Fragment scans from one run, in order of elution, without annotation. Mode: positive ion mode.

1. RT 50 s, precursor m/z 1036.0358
mass/charge, relative abundance
943.9896, 100
526.5054, 72
115.0365, 22
944.9971, 16
922.0007, 16
527.0186, 11
149.0105, 9
540.5051, 8
923.0141, 7
786.9376, 7
531.5364, 6
790.0317, 6
523.6085, 6
467.6808, 6
547.0265, 6
131.0042, 5
527.5075, 5
321.9206, 5
633.2859, 5
816.7764, 5
351.8767, 5
395.4835, 5
498.4978, 5
772.7474, 5
113.1078, 5
225.0297, 5
239.0831, 5
291.1267, 5
462.8627, 5
324.8844, 4
370.9885, 4
723.0637, 4
223.1181, 4
342.7344, 4
524.8349, 4
789.9526, 4

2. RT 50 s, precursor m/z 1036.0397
mass/charge, relative abundance
943.9986, 100
526.5050, 73
115.0371, 36
944.9918, 20
547.0059, 8
527.5298, 7
838.2841, 5
536.5994, 5
149.0196, 5
597.9267, 5
630.8947, 5
299.1029, 4
527.0070, 4
824.8355, 4
877.0065, 4
355.0653, 4
921.9957, 4
128.9493, 4
942.5317, 4
566.9781, 4
757.9262, 4
470.9598, 4
116.1036, 4
374.8700, 4
943.5344, 4
466.7790, 4
526.7156, 4
303.9384, 3
829.8640, 3
378.8137, 3
787.6782, 3
223.0464, 3
255.1178, 3
648.6477, 3
356.7657, 3
451.5072, 3

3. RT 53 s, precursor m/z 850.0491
mass/charge, relative abundance
807.9953, 100
808.9997, 30
675.9816, 21
245.9367, 16
807.9261, 12
563.9653, 11
400.0185, 10
319.9291, 9
154.9994, 9
543.9662, 9
228.9108, 9
693.9786, 8
704.9310, 8
321.9044, 7
308.0899, 7
409.9495, 7
107.9673, 7
244.9263, 7
316.9678, 7
482.6671, 7
115.0410, 7
389.9343, 7
155.9881, 6
357.0118, 6
694.0563, 6
175.9865, 6
299.9247, 6
469.9174, 6
641.9471, 6
696.0109, 6
721.9586, 6
317.9375, 6
471.9533, 6
840.6023, 6
170.9861, 5
223.9457, 5

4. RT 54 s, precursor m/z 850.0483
mass/charge, relative abundance
808.0024, 100
809.0010, 19
850.0533, 18
655.9856, 16
693.9920, 14
676.9996, 14
212.9154, 13
520.9703, 12
808.0828, 12
810.0043, 11
250.9101, 10
640.8521, 10
675.9743, 10
283.1568, 9
245.9372, 9
451.9689, 9
101.9931, 9
359.9453, 9
678.9658, 8
299.9248, 8
449.9464, 7
503.0359, 7
246.9193, 7
274.9266, 7
277.2986, 7
164.9586, 7
230.9257, 7
261.9593, 7
317.9349, 7
515.9518, 7
563.9600, 7
596.0361, 7
80.9499, 7
182.9762, 7
408.7969, 7
717.7756, 7

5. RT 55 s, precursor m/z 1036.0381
mass/charge, relative abundance
943.9908, 100
526.5046, 73
115.0353, 32
922.0116, 30
527.0018, 16
945.0000, 9
527.5209, 7
946.0019, 6
535.4998, 5
116.0386, 5
787.4200, 5
814.3997, 5
450.9129, 5
481.1152, 4
884.8123, 4
942.6680, 4
164.9904, 4
413.2603, 4
528.5068, 4
531.4980, 4
532.7542, 4
666.9429, 4
419.7042, 4
678.9842, 4
738.8087, 4
377.1548, 4
944.1368, 4
183.0659, 3
573.0201, 3
790.0408, 3
82.0348, 3
475.4845, 3
299.9045, 3
342.1549, 3
353.1730, 3
534.8592, 3

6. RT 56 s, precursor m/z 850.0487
mass/charge, relative abundance
807.9987, 100
809.0048, 31
175.9908, 11
431.9496, 10
675.9725, 9
327.9854, 8
167.9490, 7
693.9899, 7
563.8882, 6
695.9979, 6
117.9877, 5
172.9876, 5
353.7488, 5
566.4099, 5
646.8657, 5
230.9208, 5
298.9730, 5
366.3027, 5
676.1591, 5
776.7223, 5
247.9212, 5
543.9662, 5
248.9399, 5
285.0098, 5
339.9067, 5
558.8561, 5
245.9373, 4
164.9554, 4
246.9315, 4
586.9575, 4
125.9915, 4
236.9489, 4
357.9511, 4
655.9755, 4
656.9969, 4
720.8118, 4

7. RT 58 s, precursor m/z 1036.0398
mass/charge, relative abundance
943.9862, 100
526.5090, 55
115.0362, 34
945.0001, 19
922.0064, 18
131.0029, 13
527.0151, 11
923.0094, 11
355.0773, 8
945.9877, 8
241.0859, 7
527.5015, 6
321.9285, 6
149.0137, 6
225.1101, 6
355.7666, 5
589.7543, 5
789.9731, 5
393.2281, 5
500.8694, 5
734.5532, 5
757.7833, 5
803.7018, 5
277.1729, 5
949.8157, 5
296.1594, 5
574.9900, 5
167.9335, 4
675.7911, 4
100.9930, 4
470.9354, 4
825.1674, 4
215.0925, 4
236.9650, 4
554.8693, 4
565.9383, 4

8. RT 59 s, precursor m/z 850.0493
mass/charge, relative abundance
808.0005, 100
809.0082, 34
675.9772, 33
850.0596, 22
451.9518, 19
373.4561, 12
482.9918, 12
227.9290, 12
245.9301, 11
563.9582, 11
310.1200, 10
243.9409, 9
263.1228, 9
246.9206, 8
317.9431, 8
544.8806, 8
165.9370, 8
234.9650, 8
359.9532, 8
319.9320, 8
372.1022, 8
247.9261, 7
457.8140, 7
536.8721, 7
741.4326, 7
92.0333, 7
221.1164, 7
245.0690, 7
352.9841, 7
508.7319, 7
182.9735, 7
702.5721, 7
809.1345, 7
173.0828, 6
317.9242, 6
318.1373, 6

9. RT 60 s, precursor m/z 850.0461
mass/charge, relative abundance
807.9974, 100
808.9904, 18
675.9772, 17
245.9366, 13
299.9291, 8
566.9746, 8
236.9580, 7
675.9300, 7
319.9336, 7
442.9044, 7
604.1951, 7
810.0269, 6
202.9431, 6
515.9754, 6
264.9304, 6
232.9032, 5
175.9883, 5
388.9915, 5
412.9532, 5
543.9423, 5
801.7507, 5
154.9998, 5
359.8943, 5
511.5130, 5
212.9041, 4
248.9052, 4
176.0033, 4
324.1529, 4
452.5427, 4
564.9877, 4
229.9155, 4
304.8420, 4
451.9592, 4
563.9427, 4
592.8547, 4
784.6498, 4

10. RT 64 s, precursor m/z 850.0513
mass/charge, relative abundance
808.0051, 100
809.0030, 40
850.0432, 36
245.9392, 23
675.9750, 16
655.9683, 11
181.9850, 10
200.9335, 10
809.9887, 10
266.9306, 9
806.7895, 9
264.8145, 9
238.9613, 8
435.8516, 8
312.9561, 8
574.6956, 8
630.8211, 8
695.9888, 8
167.0251, 8
182.9198, 8
471.9588, 8
243.9216, 8
319.9319, 8
647.8333, 8
677.0435, 8
720.8497, 8
227.9294, 7
339.1399, 7
306.0116, 7
324.8979, 7
650.2982, 7
317.9371, 7
407.9967, 7
543.9743, 7
733.6276, 7
807.4899, 7

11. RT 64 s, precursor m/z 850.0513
mass/charge, relative abundance
807.9988, 100
808.9978, 26
850.0565, 13
254.9735, 12
236.9580, 11
247.9365, 11
675.9838, 8
234.9789, 8
695.9467, 8
598.5024, 8
228.9075, 7
319.9520, 7
451.9494, 7
695.9960, 7
762.6346, 7
810.0024, 7
246.9169, 6
248.9171, 6
297.9335, 6
297.9724, 6
185.9501, 6
313.9426, 6
355.4298, 6
621.4680, 6
210.9201, 6
268.9236, 6
449.8519, 6
451.8093, 6
135.0065, 6
225.0674, 6
414.8356, 6
693.9858, 6
133.9802, 5
472.7960, 5
514.9899, 5
525.6440, 5

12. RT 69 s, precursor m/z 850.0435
mass/charge, relative abundance
807.9968, 100
245.9404, 16
850.0344, 16
248.9234, 9
808.9708, 8
675.9716, 8
299.9277, 7
210.7690, 6
416.2949, 5
695.5092, 5
212.9152, 5
347.2590, 5
563.9840, 5
564.9728, 5
165.9385, 5
682.6970, 5
195.9237, 4
319.9419, 4
692.8628, 4
707.3918, 4
216.9922, 4
477.0340, 4
696.9805, 4
360.9244, 4
809.9693, 4
358.9348, 4
558.8376, 4
369.0664, 4
708.4075, 4
807.9037, 4
287.9882, 3
343.9778, 3
498.8082, 3
118.0826, 3
250.9160, 3
775.7195, 3

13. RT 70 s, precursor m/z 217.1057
mass/charge, relative abundance
217.1063, 100
109.1032, 21
207.9588, 14
84.9588, 14
177.0230, 14
188.2053, 12
156.0231, 12
153.0943, 11
178.9255, 11
98.9752, 10
180.9841, 10
194.9492, 9
212.9555, 9
101.0630, 8
191.0305, 8
147.9866, 8
142.1253, 8
181.0867, 8
199.1001, 8
111.0449, 7
193.0285, 7
194.9896, 7
116.9756, 7
139.1075, 7
183.1052, 7
115.0367, 6
174.9912, 6
153.1365, 5

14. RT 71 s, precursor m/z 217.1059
mass/charge, relative abundance
217.1051, 100
194.9377, 11
117.0410, 11
88.9519, 10
185.0643, 10
157.0867, 10
214.1388, 10
111.0473, 9
133.0514, 9
200.1282, 9
171.1064, 7
185.0218, 7
181.1224, 7
183.1115, 7
187.0739, 7
183.0150, 6
86.9807, 6
123.0861, 6
95.0839, 6
149.0110, 5
176.9956, 5
174.9932, 5
195.0171, 5
173.0128, 5
155.1055, 5
156.0763, 5
165.0332, 5
167.0196, 5
146.9610, 4
191.0607, 4
103.0336, 4
170.0288, 3
176.0152, 3

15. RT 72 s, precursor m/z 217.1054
mass/charge, relative abundance
217.1048, 100
167.0211, 13
183.1031, 13
143.9986, 11
129.0568, 8
153.9931, 7
193.0052, 7
145.0299, 6
170.1078, 6
195.0206, 6
125.9795, 6
128.1061, 5
149.0124, 5
201.1285, 5
144.0411, 5
155.9737, 5
173.0947, 5
183.0812, 5
186.9362, 5
115.0555, 5
164.0918, 5
193.9809, 5
134.9941, 4
182.0864, 4
212.9558, 4
175.0392, 4
194.9425, 4
143.0711, 4
192.0732, 4

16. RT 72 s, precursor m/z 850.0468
mass/charge, relative abundance
807.9987, 100
809.0056, 17
675.9805, 14
411.9397, 9
266.9273, 9
563.9653, 8
243.9446, 8
299.9322, 8
850.0433, 7
224.0970, 5
184.9708, 5
245.9425, 5
320.9194, 5
668.9619, 4
227.9319, 4
583.9725, 4
615.7739, 4
171.0161, 4
467.7351, 4
479.1842, 4
543.9827, 4
768.9764, 4
279.1254, 4
321.1246, 4
471.9388, 4
482.9820, 4
545.9532, 4
606.8097, 4
167.9401, 4
182.9715, 4
187.0007, 4
347.8994, 4
267.9404, 4
452.9652, 4
846.5442, 4
655.9341, 3

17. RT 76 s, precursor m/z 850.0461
mass/charge, relative abundance
807.9991, 100
245.9367, 19
297.9355, 16
809.0059, 13
583.9744, 11
246.9178, 10
317.9408, 7
277.9997, 7
655.9855, 7
225.9509, 6
177.0013, 6
349.1242, 6
233.9084, 6
366.9280, 6
242.9575, 6
299.9192, 6
675.9597, 6
703.3995, 6
373.0942, 5
337.9367, 5
344.8857, 5
348.9825, 5
242.9290, 5
626.0199, 5
266.9314, 5
398.8406, 5
510.7686, 5
850.0413, 5
241.9516, 4
337.1256, 4
523.9268, 4
585.7694, 4
618.8079, 4
341.0290, 4
261.0743, 4
268.9274, 4

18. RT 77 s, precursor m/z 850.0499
mass/charge, relative abundance
807.9939, 100
809.0163, 32
245.9360, 32
850.0468, 20
675.9760, 18
563.9595, 17
246.9229, 14
482.9012, 13
688.1467, 12
139.9315, 12
523.9305, 11
256.9742, 11
764.0295, 11
454.7005, 11
247.9384, 10
317.9743, 10
763.9779, 10
805.4333, 10
275.9592, 10
276.9632, 10
317.9335, 10
431.0422, 10
150.8964, 9
787.9885, 9
337.9358, 9
617.7958, 9
657.7821, 9
685.9631, 9
124.0618, 8
369.9505, 8
429.9102, 8
542.6870, 8
246.8786, 8
526.8543, 8
663.2645, 8
198.0826, 8

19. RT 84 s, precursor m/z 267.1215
mass/charge, relative abundance
267.1189, 100
209.0767, 27
163.1091, 18
162.0987, 15
143.0981, 14
161.9429, 14
155.0650, 13
195.0192, 13
228.0781, 13
220.0790, 12
168.1106, 11
135.0750, 10
137.1008, 10
204.9682, 10
80.9453, 10
83.0850, 9
180.9713, 9
184.1671, 9
231.1507, 9
121.0683, 9
179.0956, 9
167.1097, 8
185.1861, 8
109.0992, 8
161.0936, 7
251.1301, 7
138.1018, 6
140.9483, 5
177.0037, 5
141.0559, 5

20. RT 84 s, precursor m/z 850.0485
mass/charge, relative abundance
808.0006, 100
245.9366, 12
431.9447, 11
809.0085, 9
850.0565, 9
246.9262, 8
798.3538, 8
327.9511, 7
702.8002, 7
236.9600, 6
319.9370, 6
471.9625, 5
563.1055, 5
644.3130, 5
421.8012, 5
254.9659, 5
389.4488, 5
256.9760, 4
266.9593, 4
750.7134, 4
817.6028, 4
175.9917, 4
212.9079, 4
307.1557, 4
447.8442, 4
396.8936, 4
412.9259, 4
695.9889, 4
808.9590, 4
199.0849, 4
264.9280, 4
320.9081, 4
438.7380, 4
451.9481, 4
675.9970, 4
185.9449, 4

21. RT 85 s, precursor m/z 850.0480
mass/charge, relative abundance
808.0002, 100
808.9957, 19
850.0526, 14
675.9821, 7
245.9380, 5
431.9398, 4
254.9678, 4
635.9778, 4
472.9635, 4
536.9385, 4
810.0326, 4
311.1612, 3
246.9166, 3
309.9623, 3
669.8731, 3
339.9511, 3
597.3194, 3
205.9550, 3
243.9441, 3
258.7987, 3
544.9738, 3
516.8653, 3
155.9823, 3
250.8842, 3
655.9697, 3
680.8520, 3
263.0700, 3
297.9289, 3
543.9611, 3
563.9745, 3
572.5638, 3
742.7849, 3
809.0870, 3
203.9691, 2
248.9187, 2
351.9930, 2

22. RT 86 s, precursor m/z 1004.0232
mass/charge, relative abundance
943.9864, 100
944.9925, 15
83.0225, 7
946.0115, 6
240.0351, 6
284.1562, 5
316.8435, 5
944.8189, 5
479.4685, 5
80.9486, 5
520.5936, 5
718.6987, 5
545.7784, 4
834.7905, 4
267.0816, 4
402.9514, 4
802.7368, 4
881.9628, 4
921.9903, 4
518.9131, 4
677.9700, 4
879.2183, 4
822.3082, 4
871.0494, 3
918.5620, 3
944.9053, 3
291.8433, 3
431.0869, 3
583.0519, 3
608.7463, 3
769.9576, 3
830.6575, 3
862.8788, 3
923.0040, 3
938.4152, 3
947.8221, 3

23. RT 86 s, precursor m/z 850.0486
mass/charge, relative abundance
808.0029, 100
809.0059, 13
523.9572, 10
243.9431, 9
677.0059, 8
183.9544, 8
211.9798, 7
693.9896, 7
850.0447, 7
266.9322, 6
319.9370, 6
225.0493, 6
246.9171, 6
578.8077, 6
661.1378, 5
562.8176, 5
151.0110, 5
230.9409, 5
227.9276, 5
265.0338, 5
268.9355, 5
357.9488, 5
372.7443, 5
759.5151, 5
325.9728, 5
182.9716, 4
239.0836, 4
655.9633, 4
484.9019, 4
499.9135, 4
620.4066, 4
680.8549, 4
241.8504, 4
299.9250, 4
355.0659, 4
431.9557, 4

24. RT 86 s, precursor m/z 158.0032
mass/charge, relative abundance
106.9920, 100
124.9998, 56
133.9803, 21
142.9894, 21
123.9700, 19
153.9532, 18
147.0213, 17
136.9570, 16
97.0045, 13
93.0194, 12
95.0856, 12
139.0795, 11
143.0547, 11
113.9624, 11
128.9521, 11
135.9473, 10
97.0660, 9
116.9792, 9
141.0540, 9
153.0011, 9
139.1166, 7

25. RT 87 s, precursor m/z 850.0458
mass/charge, relative abundance
808.0008, 100
850.0406, 17
245.9357, 15
809.0031, 15
543.9489, 13
655.9135, 10
299.9261, 9
693.9604, 8
267.1298, 8
471.9607, 7
675.9750, 7
337.9444, 7
446.3416, 7
306.0475, 7
429.9533, 6
247.1975, 6
264.9318, 6
497.8209, 6
223.9314, 6
391.9901, 6
563.9633, 6
619.2133, 6
154.9901, 6
216.9511, 6
268.9120, 6
370.3900, 6
549.0053, 6
807.8560, 6
175.9925, 5
226.9927, 5
243.9439, 5
246.9213, 5
420.9169, 5
483.0086, 5
228.9200, 5
343.4188, 5

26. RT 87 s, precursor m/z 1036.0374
mass/charge, relative abundance
943.9919, 100
526.5052, 51
115.0379, 35
547.0116, 17
944.9874, 16
922.0005, 13
527.5115, 8
299.0618, 7
527.0090, 7
945.9722, 7
528.4163, 6
239.0993, 6
744.7738, 5
132.9800, 5
472.7872, 5
535.4991, 5
594.0433, 5
405.2933, 5
283.0281, 5
657.9698, 5
433.9407, 4
531.4836, 4
576.8351, 4
149.0151, 4
404.9956, 4
617.8255, 4
683.7636, 4
764.6199, 4
789.9885, 4
279.1141, 4
357.0257, 4
454.8749, 4
131.0037, 4
197.0820, 4
331.3836, 4
400.9957, 4

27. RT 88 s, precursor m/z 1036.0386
mass/charge, relative abundance
943.9837, 100
526.5052, 40
115.0356, 37
944.9975, 13
527.0159, 11
921.9973, 9
946.0007, 7
131.0007, 7
407.4217, 6
149.0102, 6
317.1743, 6
80.9386, 5
498.5063, 5
222.9585, 5
606.0772, 4
723.2966, 4
686.6182, 4
699.1049, 4
115.0859, 4
116.1063, 4
527.5053, 4
534.8541, 4
907.2256, 4
229.9189, 4
267.8314, 4
496.8717, 4
503.1048, 4
782.5731, 4
116.0371, 3
548.0294, 3
559.9354, 3
890.4083, 3
1034.3479, 3
965.1342, 3
113.1066, 3
757.8340, 3

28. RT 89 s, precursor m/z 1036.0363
mass/charge, relative abundance
526.5033, 100
943.9952, 95
115.0379, 36
944.9922, 31
527.0117, 29
922.0099, 20
527.5242, 17
266.9302, 12
595.4983, 11
393.0336, 11
552.0106, 10
311.8928, 10
818.7115, 10
414.8135, 9
432.4799, 9
629.0785, 9
963.9393, 9
321.9226, 9
114.0668, 8
116.0404, 8
545.9357, 8
677.9697, 8
293.1350, 7
489.9876, 7
493.3610, 7
550.2322, 7
832.6112, 7
944.9351, 7
451.9555, 7
486.8675, 7
1013.6853, 7
339.1784, 7
544.7926, 7
251.1296, 6
371.1166, 6
547.0268, 6

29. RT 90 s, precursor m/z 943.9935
mass/charge, relative abundance
943.9918, 100
424.7468, 5
653.6951, 4
705.8385, 4
382.7583, 4
488.9825, 3
760.8192, 3
801.4421, 3
533.7652, 3
545.9460, 3
592.6994, 3
612.8436, 3
757.7726, 3
80.9475, 3
655.6057, 3
530.8911, 2
567.1163, 2
749.9489, 2
860.9804, 2
601.7964, 2
902.9999, 2
317.1391, 2
366.9930, 2
392.7722, 2
514.9486, 2
201.0544, 2
808.5742, 2
624.8442, 2
800.2217, 2
342.9129, 2
604.8919, 2
622.6484, 1

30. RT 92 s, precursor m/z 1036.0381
mass/charge, relative abundance
943.9934, 100
526.5037, 83
115.0373, 32
945.0009, 25
922.0121, 12
299.0626, 8
526.9935, 8
531.0621, 7
946.1554, 6
533.3552, 6
885.5941, 6
429.0849, 5
711.0811, 5
167.0168, 5
985.0275, 5
209.0432, 5
657.9741, 5
528.4845, 4
931.8464, 4
100.9896, 4
295.1370, 4
547.0141, 4
677.9608, 4
537.9847, 4
241.0943, 4
297.9424, 4
665.8516, 4
829.5932, 4
117.0375, 4
185.9465, 4
506.7968, 4
528.0062, 4
175.9892, 4
294.0983, 4
324.9860, 4
526.5835, 4

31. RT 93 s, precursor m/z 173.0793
mass/charge, relative abundance
173.0789, 100
150.0172, 33
115.0380, 14
122.0193, 14
127.0767, 9
132.0008, 9
113.0608, 9
131.0119, 9
144.9818, 8
149.0673, 8
148.9704, 8
166.0273, 8
137.0207, 6
156.9594, 6
88.0103, 5
112.0898, 5
108.9701, 5
110.9776, 5

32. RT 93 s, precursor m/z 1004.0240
mass/charge, relative abundance
943.9892, 100
945.0038, 22
944.0679, 19
454.8808, 12
305.8536, 11
873.0137, 10
414.8902, 9
788.7471, 9
282.8283, 9
83.0210, 8
279.1751, 8
799.6190, 8
437.0060, 8
470.8322, 8
484.7892, 8
677.9406, 8
687.1526, 8
784.3284, 8
857.8498, 8
943.8989, 8
253.0190, 7
355.0749, 7
556.9680, 7
588.6564, 7
780.6310, 7
890.3495, 7
922.0010, 7
433.9304, 7
897.9816, 7
682.7828, 6
946.0054, 6
566.8480, 6
637.6517, 6
770.9496, 6
778.4667, 5
699.8101, 5

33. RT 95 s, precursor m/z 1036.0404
mass/charge, relative abundance
943.9994, 100
526.5094, 44
115.0361, 34
944.9913, 15
527.0087, 13
922.0149, 8
194.9598, 7
473.8249, 7
535.5116, 7
223.0779, 6
454.7160, 6
482.9304, 6
794.7930, 6
890.8374, 6
190.8729, 5
223.0537, 5
315.1099, 5
321.1578, 5
480.4274, 5
547.0130, 5
856.1901, 5
149.0087, 4
158.9549, 4
248.9395, 4
500.9355, 4
631.8759, 4
384.9903, 4
487.4838, 4
261.0704, 4
283.1386, 4
321.9311, 4
355.0733, 4
137.0964, 4
413.2661, 4
677.9863, 4
724.9359, 4

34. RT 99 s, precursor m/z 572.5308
mass/charge, relative abundance
526.5027, 100
130.9987, 18
404.9738, 13
535.4899, 13
355.0105, 13
229.9218, 12
462.8591, 12
317.0005, 12
364.9691, 12
234.9942, 11
431.9452, 11
183.0329, 11
245.9336, 11
266.9583, 11
167.0253, 10
350.9575, 10
405.1083, 10
526.9909, 10
565.5153, 10
84.9577, 9
222.9717, 9
319.9380, 9
404.0537, 9
407.4217, 9
526.7338, 8
527.0217, 8
213.0836, 8
356.9473, 8
256.9511, 8
265.1174, 8
395.8973, 8
451.4972, 8
105.9565, 7
504.8807, 7
291.9249, 7
363.1667, 7

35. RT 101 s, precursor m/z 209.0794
mass/charge, relative abundance
209.0795, 100
125.9902, 15
163.9729, 15
109.1019, 14
184.9681, 14
154.0423, 14
173.9961, 13
138.1328, 12
151.1178, 12
181.0341, 12
144.0679, 11
165.0379, 11
110.0989, 10
135.1139, 10
176.9770, 10
84.9599, 10
97.9942, 10
168.9451, 9
193.0450, 9
186.9599, 9
148.9954, 8
153.0341, 8
163.0753, 8
174.9860, 8
140.0028, 7
140.9599, 7
138.9811, 7

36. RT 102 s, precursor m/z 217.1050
mass/charge, relative abundance
217.1060, 100
195.9390, 17
175.0338, 14
132.0718, 13
177.0069, 12
128.9987, 10
165.9899, 10
87.0422, 9
149.0052, 9
191.0420, 9
119.9723, 9
151.1058, 8
183.1013, 7
157.0027, 7
84.9600, 6
193.0449, 6
113.9719, 6
201.1117, 6
107.0852, 5
194.9446, 5

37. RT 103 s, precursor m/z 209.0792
mass/charge, relative abundance
209.0787, 100
181.0225, 18
107.0880, 17
166.0536, 16
157.0557, 15
146.0405, 14
191.0514, 13
95.0877, 12
149.0913, 12
151.1142, 12
164.0761, 12
93.0705, 11
117.0906, 11
148.0778, 11
173.0312, 11
184.9924, 11
163.0334, 11
175.0608, 11
178.0777, 11
89.0615, 10
175.0858, 10
153.0886, 10
203.9952, 10
202.9819, 9
132.0105, 9
184.9577, 9
182.1234, 9
74.9727, 8
163.0747, 8
174.9902, 8
192.0653, 7
120.9547, 7
135.0187, 7
186.9666, 7
180.0722, 6
153.0623, 5

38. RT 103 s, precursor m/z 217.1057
mass/charge, relative abundance
217.1055, 100
84.9585, 17
93.0441, 13
109.1025, 13
169.0907, 12
199.1016, 12
215.0350, 12
125.9863, 11
194.9431, 10
195.9913, 9
177.0066, 8
183.0916, 8
144.0378, 7
119.0818, 6
165.0844, 6
137.0936, 6
128.0952, 5

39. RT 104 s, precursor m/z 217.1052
mass/charge, relative abundance
217.1055, 100
195.0195, 14
181.1633, 13
157.0327, 8
148.9831, 8
183.1037, 8
199.1239, 8
111.0471, 8
171.1115, 7
155.1074, 7
85.0628, 6
101.0601, 6
174.9852, 6
99.0779, 6
176.9349, 5
98.0694, 4
131.0863, 4
177.0003, 4

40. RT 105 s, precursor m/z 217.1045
mass/charge, relative abundance
217.1077, 100
194.0726, 18
195.0168, 18
137.0948, 16
97.0591, 15
129.0338, 13
173.0611, 13
93.0690, 12
118.0737, 12
183.1050, 12
193.1317, 11
148.0144, 11
162.1052, 11
194.9944, 10
173.1166, 10
187.9287, 10
123.0771, 9
125.0396, 9
133.0330, 9
199.1087, 9
177.9594, 9
84.9629, 9
133.9297, 8
143.9953, 8
83.0524, 8
167.0226, 7
177.0114, 7
199.9550, 7
212.9470, 7
129.0153, 6
201.1109, 6
194.9412, 6
201.1468, 5
181.1211, 5

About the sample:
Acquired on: maXis
Run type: blank
Method: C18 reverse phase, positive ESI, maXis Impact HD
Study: HMP cultures full set
Accession: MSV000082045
